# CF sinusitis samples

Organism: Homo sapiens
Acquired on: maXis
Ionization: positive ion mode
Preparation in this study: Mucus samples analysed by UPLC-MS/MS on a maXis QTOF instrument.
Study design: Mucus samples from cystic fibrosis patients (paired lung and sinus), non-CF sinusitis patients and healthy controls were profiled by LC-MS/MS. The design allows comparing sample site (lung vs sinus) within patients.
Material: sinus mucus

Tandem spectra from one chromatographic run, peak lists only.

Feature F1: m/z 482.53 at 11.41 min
# M/Z	int
482.54	10000
254.29	1399
464.52	1104
258.28	1083
282.32	787
255.29	752
230.25	707
226.25	654
465.52	633
466.53	338
283.32	306
106.96	278
208.95	274
239.26	253

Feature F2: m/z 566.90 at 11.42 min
# M/Z	int
226.95	10000
158.97	4939
228.96	1215
564.54	739
521.60	704
436.83	625
563.86	625
227.96	598
254.28	590
268.30	555
284.29	555
531.80	546
90.98	537
162.93	528

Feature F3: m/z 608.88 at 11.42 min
# M/Z	int
200.95	10000
336.93	1848
197.99	1812
226.96	1737
107.97	1331
265.97	1257
242.94	1220
270.98	1183
483.08	1165
385.20	1127
158.96	1109
268.96	1053
228.96	1035
355.09	1035

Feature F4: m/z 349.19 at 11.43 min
# M/Z	int
349.19	10000
240.06	2238
103.02	2135
164.94	2068
312.20	1864
161.10	1763
347.34	1763
283.14	1627
191.12	1593
347.57	1526
279.12	1322
332.23	1085
232.06	1051
290.18	983

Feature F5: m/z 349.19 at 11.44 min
# M/Z	int
349.19	10000
303.20	3071
129.99	2615
293.17	1992
142.95	1909
289.14	1826
163.11	1785
56.29	249
159.55	249
299.64	249

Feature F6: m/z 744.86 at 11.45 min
# M/Z	int
226.95	10000
158.97	9600
200.96	9600
336.93	9082
404.92	8794
270.98	8623
265.97	6377
268.96	6147
472.90	5977
744.82	5630
401.94	4541
402.10	4253
164.01	4138
135.01	3965

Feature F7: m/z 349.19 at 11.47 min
# M/Z	int
349.19	10000
230.06	2300
150.13	1750
346.25	1450

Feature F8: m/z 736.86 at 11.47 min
# M/Z	int
226.95	10000
158.97	4885
430.92	2159
329.02	2046
565.84	1875
644.87	1875
368.99	1847
566.92	1818
125.00	1704
362.92	1648
381.38	1591
540.88	1591
294.95	1562
240.97	1505

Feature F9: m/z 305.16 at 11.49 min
# M/Z	int
91.05	10000
305.16	8843
212.24	6196
290.18	3718
303.19	3223
140.96	2976
162.12	2976
305.40	2727
305.51	1157
260.58	909

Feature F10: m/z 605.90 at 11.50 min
# M/Z	int
200.96	10000
336.93	6875
265.96	6396
226.95	5317
266.97	4351
402.95	3308
404.92	3159
401.94	3086
430.92	2900
226.99	2861
294.94	2825
227.62	2788
604.36	2639
603.31	2305

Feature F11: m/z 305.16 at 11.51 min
# M/Z	int
305.16	10000
212.24	9917
204.18	5806
91.06	5405
265.12	4033
290.17	3628
129.99	3547
121.96	3145
290.14	2903
213.24	2097
305.43	1451
299.69	484

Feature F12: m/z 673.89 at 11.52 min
# M/Z	int
265.96	10000
226.96	5225
200.96	5142
336.93	4653
150.13	4531
404.93	3633
239.97	2817
369.33	2693
608.77	2693
199.03	2449
90.98	2367
244.26	2327
135.00	2285
266.97	2285
